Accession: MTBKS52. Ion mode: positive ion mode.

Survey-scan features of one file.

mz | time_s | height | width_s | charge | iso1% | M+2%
521.477 | 1008 | 2.2e1 | 4 | - | - | -
339.347 | 1008 | 1.6e1 | 4 | - | - | -
430.317 | 1008 | 1.2e1 | 4 | - | - | -
490.433 | 1008 | 1.2e1 | 4 | - | - | -
605.571 | 1008 | 4.3e1 | 17 | - | - | -
663.449 | 1008 | 3.1e1 | 6 | - | - | -
518.474 | 1008 | 1.8e1 | 3 | - | - | -
536.516 | 1009 | 5.4e1 | 3 | - | - | -
562.531 | 1009 | 4.2e1 | 15 | - | - | -
619.588 | 1009 | 3.9e1 | 9 | - | - | -
496.487 | 1009 | 2.8e1 | 4 | - | - | -
677.682 | 1009 | 2.5e1 | 6 | - | - | -
543.446 | 1009 | 1.8e1 | 4 | - | - | -
492.459 | 1009 | 1.7e1 | 5 | - | - | -
693.671 | 1009 | 1.6e1 | 5 | - | - | -
171.150 | 1009 | 1.1e1 | 5 | - | - | -
600.528 | 1009 | 3.5e1 | 4 | - | - | -
572.508 | 1009 | 3.4e1 | 3 | - | - | -
399.310 | 1009 | 3.1e1 | 15 | - | - | -
639.678 | 1009 | 2.2e1 | 6 | - | - | -
569.455 | 1009 | 1.5e1 | 5 | - | - | -
481.442 | 1009 | 1.0e1 | 5 | - | - | -
613.534 | 1010 | 2.3e1 | 5 | - | - | -
751.520 | 1010 | 1.7e1 | 7 | - | - | -
422.374 | 1010 | 1.5e1 | 5 | - | - | -
749.529 | 1010 | 9.1e0 | 4 | - | - | -
554.556 | 1010 | 4.8e1 | 13 | - | - | -
631.586 | 1010 | 2.5e1 | 7 | - | - | -
637.653 | 1010 | 2.4e1 | 3 | - | - | -
699.617 | 1010 | 2.3e1 | 7 | - | - | -
509.486 | 1010 | 2.1e1 | 7 | - | - | -
625.638 | 1010 | 2.1e1 | 5 | - | - | -
304.980 | 1010 | 1.3e1 | 6 | - | - | -
541.125 | 1011 | 4.7e1 | 6 | - | - | -
401.295 | 1011 | 4.5e1 | 7 | - | - | -
357.267 | 1011 | 3.9e1 | 4 | - | - | -
539.176 | 1011 | 3.6e1 | 6 | - | - | -
569.570 | 1011 | 2.2e1 | 6 | - | - | -
527.418 | 1011 | 1.5e1 | 5 | - | - | -
705.708 | 1011 | 1.4e1 | 4 | - | - | -
